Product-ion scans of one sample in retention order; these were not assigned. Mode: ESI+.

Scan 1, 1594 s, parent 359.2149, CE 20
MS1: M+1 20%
(61.937,219); (113.972,219); (127.010,219); (168.021,219); (193.011,877); (194.220,219); (226.816,219); (230.094,219); (245.886,999); (252.878,219); (279.705,219); (359.213,536)

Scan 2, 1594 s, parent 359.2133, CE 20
(45.033,870); (61.039,925); (83.088,721); (86.912,185); (97.980,796); (168.150,166); (175.996,851); (184.884,999); (206.080,166); (298.902,166); (300.159,647); (310.734,166); (316.127,166); (354.256,166)

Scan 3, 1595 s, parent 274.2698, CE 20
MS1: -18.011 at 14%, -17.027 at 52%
(43.054,999); (43.062,207); (93.032,155); (142.100,155); (156.977,810); (171.929,155); (212.962,689); (231.008,568); (263.053,155); (269.091,155); (274.271,396)

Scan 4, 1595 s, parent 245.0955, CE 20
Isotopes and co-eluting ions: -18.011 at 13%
(58.063,999); (61.019,161); (67.053,963); (89.919,161); (91.003,161); (152.902,500); (226.248,696); (227.128,161); (245.093,714)

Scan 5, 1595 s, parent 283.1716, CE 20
(41.037,219); (43.055,142); (43.261,37); (45.032,999); (55.934,162); (58.848,37); (69.069,146); (73.027,138); (89.337,37); (108.997,37); (109.764,37); (113.459,37); (115.696,37); (118.825,37); (127.350,37); (145.720,37); (149.278,37); (167.805,37); (172.224,37); (179.014,227); (204.409,37); (218.072,37); (234.747,37); (254.157,37); (258.616,37); (276.246,37)

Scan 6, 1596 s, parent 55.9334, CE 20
(51.096,219); (55.933,999)

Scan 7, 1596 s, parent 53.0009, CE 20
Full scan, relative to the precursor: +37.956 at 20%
(40.991,999); (51.247,999)

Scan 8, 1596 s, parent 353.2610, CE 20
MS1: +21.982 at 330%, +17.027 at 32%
(43.040,176); (57.087,176); (68.920,176); (73.970,176); (77.013,176); (89.060,646); (105.070,999); (135.011,176); (150.864,176); (159.911,705); (165.824,176); (227.126,529); (230.084,176); (233.045,176); (234.044,176); (276.954,568)

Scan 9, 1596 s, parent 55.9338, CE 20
(44.561,79); (47.011,79); (48.226,79); (55.933,999)

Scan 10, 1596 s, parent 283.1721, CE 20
(41.050,316); (44.090,56); (45.033,999); (54.124,56); (55.055,714); (55.703,56); (57.070,323); (57.916,56); (67.054,261); (71.970,56); (93.497,62); (127.143,465); (143.256,56); (147.366,56); (150.328,56); (180.569,56); (188.218,56); (239.805,56); (260.693,56); (271.087,56)

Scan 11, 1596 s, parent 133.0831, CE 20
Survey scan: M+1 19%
(44.992,901); (45.033,999); (47.723,147); (128.702,147)

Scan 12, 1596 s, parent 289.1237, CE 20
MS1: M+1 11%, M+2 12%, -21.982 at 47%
(77.093,176); (113.943,176); (137.016,176); (160.909,881); (170.918,960); (182.156,176); (193.927,999); (212.971,470); (246.014,548); (251.936,901)

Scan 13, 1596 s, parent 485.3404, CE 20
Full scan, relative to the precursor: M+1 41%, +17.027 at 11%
(45.033,999); (54.041,49); (61.038,250); (65.066,49); (136.074,288); (165.087,179); (186.235,49); (224.048,174); (238.164,49); (272.151,141); (294.810,49); (313.819,266); (316.180,168); (330.891,190); (359.202,136); (362.810,130); (366.188,49); (371.700,49)

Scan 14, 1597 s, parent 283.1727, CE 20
(41.039,999); (45.032,844); (45.090,82); (55.018,427); (55.053,618); (56.501,82); (57.070,381); (62.044,82); (70.418,82); (71.090,645); (79.762,82); (83.098,254); (107.564,82); (128.645,82); (132.730,82); (133.087,772); (147.093,82); (174.434,82); (176.491,82); (213.363,82); (221.994,254); (245.334,82)

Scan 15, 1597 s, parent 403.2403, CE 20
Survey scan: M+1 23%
(107.998,64); (201.837,64); (208.962,364); (281.914,271); (294.856,64); (315.680,64); (346.308,64); (347.080,64); (358.103,64); (379.216,64); (403.242,999)

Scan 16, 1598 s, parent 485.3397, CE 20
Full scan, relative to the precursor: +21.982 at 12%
(61.957,140); (89.059,468); (99.104,140); (152.820,140); (163.109,593); (165.088,952); (247.201,999); (263.788,140); (271.170,140); (388.064,140); (478.870,140)

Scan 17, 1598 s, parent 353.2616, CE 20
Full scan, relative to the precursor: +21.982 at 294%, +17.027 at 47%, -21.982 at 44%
(52.030,219); (67.013,219); (79.945,219); (84.032,219); (143.964,219); (159.983,536); (168.856,219); (198.201,219); (227.124,926); (288.147,487); (296.840,999); (335.945,219); (339.185,219)

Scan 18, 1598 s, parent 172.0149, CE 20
(53.091,999); (58.569,999); (58.732,999); (66.871,999); (74.759,999); (80.350,999); (124.498,999); (128.089,999); (133.289,999); (161.885,999)

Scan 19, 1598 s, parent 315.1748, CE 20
(52.063,322); (55.933,999); (59.979,290); (66.079,290); (166.120,290); (166.813,290); (178.127,290); (186.068,290); (214.006,290); (219.113,290); (237.966,290); (245.179,290); (266.732,290); (288.188,290)

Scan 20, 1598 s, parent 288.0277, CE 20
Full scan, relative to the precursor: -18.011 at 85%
(128.061,999); (170.045,901); (170.163,176); (184.090,588); (200.131,176); (214.761,176); (217.861,705); (247.906,490); (263.323,176)

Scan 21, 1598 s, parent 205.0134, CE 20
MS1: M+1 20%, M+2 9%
(46.942,264); (51.927,264); (71.952,999); (132.861,264); (134.836,264); (152.145,264); (194.133,264); (197.224,264); (202.065,294)

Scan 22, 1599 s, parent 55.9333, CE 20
(47.599,281); (55.934,999)

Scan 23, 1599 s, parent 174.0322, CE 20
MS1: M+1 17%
(53.715,999); (54.309,999); (55.715,999); (109.672,999); (119.456,999); (122.015,999); (130.202,999); (132.437,999); (136.050,999)

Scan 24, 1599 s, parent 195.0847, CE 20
(50.594,145); (57.582,145); (70.599,145); (79.272,145); (102.747,145); (107.880,145); (124.377,145); (130.261,145); (160.544,145); (167.995,999); (189.029,145)

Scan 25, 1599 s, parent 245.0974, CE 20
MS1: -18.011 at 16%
(57.070,999); (77.998,257); (142.059,257); (234.025,257)

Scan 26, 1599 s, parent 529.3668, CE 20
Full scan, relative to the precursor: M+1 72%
(45.033,999); (157.054,176); (158.895,176); (174.803,176); (244.292,176); (286.065,176); (292.232,979); (292.835,196); (305.157,176); (364.361,176); (394.038,176); (397.088,176); (403.227,333); (463.409,176); (496.032,176); (529.365,313)

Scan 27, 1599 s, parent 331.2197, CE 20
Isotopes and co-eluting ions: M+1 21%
(43.061,712); (55.934,985); (82.100,123); (94.014,123); (105.067,205); (114.945,835); (120.952,698); (130.978,274); (132.901,739); (168.924,999); (186.935,438); (188.835,123); (198.930,520); (201.923,506); (209.961,616); (244.971,164); (253.996,534); (281.981,123); (286.895,424); (292.959,123); (296.153,123); (313.280,233); (320.704,123)

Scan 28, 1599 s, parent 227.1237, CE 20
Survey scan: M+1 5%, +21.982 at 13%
(53.037,999); (78.914,281); (98.945,281); (122.137,281); (130.845,281); (168.804,281); (222.945,281)

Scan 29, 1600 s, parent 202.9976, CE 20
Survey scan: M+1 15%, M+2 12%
(49.017,333); (154.844,333); (175.155,999); (179.877,333); (181.838,333)

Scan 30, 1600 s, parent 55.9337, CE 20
(45.735,184); (55.935,999)

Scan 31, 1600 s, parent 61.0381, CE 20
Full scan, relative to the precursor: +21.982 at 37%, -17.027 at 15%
(47.011,999); (48.918,999); (58.463,999)

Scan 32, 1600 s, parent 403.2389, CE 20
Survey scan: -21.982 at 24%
(57.068,250); (95.081,62); (168.070,62); (201.824,62); (210.800,62); (215.038,62); (272.829,62); (283.043,506); (312.293,250); (315.847,243); (329.904,166); (349.286,69); (356.383,62); (364.265,62); (367.313,62); (401.126,62); (403.241,999)

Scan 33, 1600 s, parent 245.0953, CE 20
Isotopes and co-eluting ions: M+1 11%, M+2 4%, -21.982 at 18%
(44.012,999); (54.978,209); (62.892,209); (103.896,209); (127.862,209); (183.146,209)

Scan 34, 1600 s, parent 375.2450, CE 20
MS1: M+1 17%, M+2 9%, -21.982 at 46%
(40.959,92); (43.053,165); (100.909,22); (102.975,22); (138.013,104); (152.192,22); (182.874,22); (194.992,116); (234.950,99); (243.107,240); (263.216,22); (274.842,22); (288.783,22); (312.295,116); (319.829,22); (340.019,22); (346.232,22); (375.248,999)

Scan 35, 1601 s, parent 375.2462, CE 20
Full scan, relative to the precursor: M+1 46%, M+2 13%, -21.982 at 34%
(57.060,38); (80.991,31); (162.894,31); (179.199,31); (195.880,117); (254.957,114); (265.248,90); (272.907,231); (286.964,169); (301.271,31); (308.985,31); (320.907,117); (366.988,31); (375.246,999)

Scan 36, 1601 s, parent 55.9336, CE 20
(40.872,999); (42.430,899); (44.351,899); (44.586,899); (45.181,899)

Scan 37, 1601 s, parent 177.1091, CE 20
(56.940,790); (59.059,919); (69.902,145); (72.933,145); (92.062,145); (96.003,145); (121.019,999); (135.874,145)

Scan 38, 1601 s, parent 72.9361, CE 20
(44.092,473); (54.850,473); (55.933,999); (60.563,473); (60.864,473); (69.422,473); (70.907,473)

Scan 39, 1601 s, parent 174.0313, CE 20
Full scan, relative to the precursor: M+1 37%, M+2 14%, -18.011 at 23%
(71.927,999); (72.991,716); (115.849,150); (135.051,749); (155.030,150)

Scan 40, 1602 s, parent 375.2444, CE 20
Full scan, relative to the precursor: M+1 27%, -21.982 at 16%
(144.990,105); (170.102,35); (184.152,35); (213.933,35); (248.942,81); (249.126,151); (266.899,101); (355.867,35); (375.245,999)

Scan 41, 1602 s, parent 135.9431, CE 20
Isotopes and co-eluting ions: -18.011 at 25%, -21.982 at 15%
(43.030,999); (49.441,195); (50.594,195); (70.569,195); (72.936,739); (95.280,195); (97.090,195); (117.666,195)

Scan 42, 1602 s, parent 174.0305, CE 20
(59.031,999); (66.897,999); (93.069,999); (99.989,999)

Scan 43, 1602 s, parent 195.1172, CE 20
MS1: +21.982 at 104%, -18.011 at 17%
(43.022,547); (45.033,999); (53.893,71); (107.933,71); (173.145,71); (188.144,71)

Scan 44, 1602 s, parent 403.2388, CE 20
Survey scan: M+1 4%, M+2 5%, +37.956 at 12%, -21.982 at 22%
(43.973,170); (130.107,170); (130.883,641); (135.959,170); (173.857,170); (181.961,170); (202.141,170); (241.177,170); (325.958,867); (343.243,170); (385.387,170); (389.055,170); (403.240,999)

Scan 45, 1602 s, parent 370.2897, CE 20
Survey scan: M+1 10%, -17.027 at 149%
(49.952,152); (73.062,271); (93.965,152); (131.897,152); (160.082,152); (165.088,610); (190.827,152); (202.181,152); (236.876,152); (265.801,999); (280.273,152); (301.265,152); (312.020,576); (322.079,152); (338.970,152); (345.817,152); (353.342,152)

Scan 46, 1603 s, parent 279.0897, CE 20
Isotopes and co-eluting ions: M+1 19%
(56.941,999); (56.964,382); (57.009,106); (59.894,73); (115.983,357); (118.940,471); (130.975,309); (135.889,73); (136.950,747); (144.956,325); (153.953,211); (158.970,406); (159.958,260); (159.974,138); (160.988,560); (171.035,146); (176.983,495); (191.989,333); (205.018,366); (218.019,162); (232.873,73); (275.932,73); (279.094,374)

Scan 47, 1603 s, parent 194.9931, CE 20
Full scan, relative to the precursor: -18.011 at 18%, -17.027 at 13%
(58.964,257); (85.075,257); (91.006,257); (107.046,913); (135.042,999); (154.856,257)

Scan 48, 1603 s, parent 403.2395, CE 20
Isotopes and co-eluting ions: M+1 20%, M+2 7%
(73.054,65); (76.905,65); (89.964,253); (109.941,65); (163.003,369); (242.957,65); (266.080,65); (284.056,174); (292.922,65); (296.261,65); (299.038,65); (327.890,138); (348.276,65); (403.240,999)

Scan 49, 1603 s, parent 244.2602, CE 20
(76.111,999); (96.052,999); (151.994,999); (200.215,999); (203.848,999); (230.187,999); (237.811,999); (241.255,999)

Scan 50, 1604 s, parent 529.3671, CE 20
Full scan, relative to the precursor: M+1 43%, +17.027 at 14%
(43.054,843); (86.962,140); (132.070,999); (167.104,468); (175.986,140); (257.250,140); (273.016,140); (300.835,250); (319.804,140); (349.068,140); (389.030,140); (403.228,624); (467.896,234); (490.308,140); (499.180,140); (503.347,140)

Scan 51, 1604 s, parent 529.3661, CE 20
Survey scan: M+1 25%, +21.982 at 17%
(45.032,370); (100.086,166); (105.904,166); (159.208,166); (209.760,166); (221.951,166); (243.290,166); (265.791,407); (271.144,407); (315.176,481); (329.158,166); (333.133,166); (377.040,166); (377.165,647); (404.253,999); (420.906,166); (450.074,166); (479.682,166); (485.343,721); (502.106,166); (529.363,185)

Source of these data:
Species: Homo sapiens
Instrument: Bruker TIMS tof MS
Material: urine
Extract: FASP filtrate
Sample: sample source: Urine; factor: Metabolite peak Area; chromatography: Reversed phase; Bruker Intensity Solo 1.8 C18-2 (2.1 × 100 mm 1.8 μm 90 Å)
Data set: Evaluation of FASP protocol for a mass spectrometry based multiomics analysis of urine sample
